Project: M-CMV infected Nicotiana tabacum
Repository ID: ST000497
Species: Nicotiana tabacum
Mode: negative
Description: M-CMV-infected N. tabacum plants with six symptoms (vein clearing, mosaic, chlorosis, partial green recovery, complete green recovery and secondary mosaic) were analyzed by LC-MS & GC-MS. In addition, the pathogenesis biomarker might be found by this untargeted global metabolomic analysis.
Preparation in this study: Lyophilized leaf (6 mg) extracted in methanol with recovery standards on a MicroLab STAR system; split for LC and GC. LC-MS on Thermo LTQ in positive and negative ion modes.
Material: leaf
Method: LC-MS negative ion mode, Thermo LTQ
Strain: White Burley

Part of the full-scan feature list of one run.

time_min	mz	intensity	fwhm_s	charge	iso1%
3.48	403.2	9.3e2	5	-	-
3.48	539.1	9.1e2	3	-	-
3.48	627.6	8.6e2	2	-	-
3.48	389.1	8.4e2	6	-	-
3.48	513.3	8.0e2	3	-	-
3.48	665.4	7.5e2	4	-	-
3.48	463.2	4.7e3	3	1	39
3.48	419.3	3.6e3	2	1	28
3.48	254.4	2.5e3	42	-	-
3.48	399.2	1.1e3	3	-	-
3.48	486.4	1.1e3	7	-	-
3.48	404.2	9.5e2	4	-	-
3.48	804.6	7.1e2	8	-	-
3.49	417.3	1.8e3	2	-	-
3.49	252.0	1.8e3	2	-	-
3.49	760.0	1.1e3	3	-	-
3.49	542.3	6.9e2	8	-	-
3.50	142.1	5.3e3	2	-	-
3.50	141.0	2.2e3	35	-	-
3.50	578.4	2.1e3	2	1	37
3.50	355.1	1.9e3	3	-	-
3.50	120.1	1.7e3	46	-	-
3.50	516.7	1.7e3	4	-	-
3.50	515.6	1.1e3	4	-	-
3.50	424.8	1.0e3	7	-	-
3.50	577.3	7.6e2	5	-	-
3.50	587.3	6.9e2	2	1	52
3.50	803.0	6.8e2	8	-	-
3.51	517.4	2.8e3	2	1	47
3.51	525.3	1.5e3	2	1	29
3.51	560.2	1.3e3	4	1	46
3.51	305.3	1.1e3	3	-	-
3.51	444.5	9.4e2	3	-	-
3.51	709.3	8.8e2	5	-	-
3.52	601.0	3.2e3	3	1	45
3.52	600.2	1.2e3	2	-	-
3.52	549.3	3.3e3	3	1	43
3.52	666.4	1.1e3	2	-	-
3.52	307.2	1.1e3	14	-	-
3.52	278.8	8.9e2	4	-	-
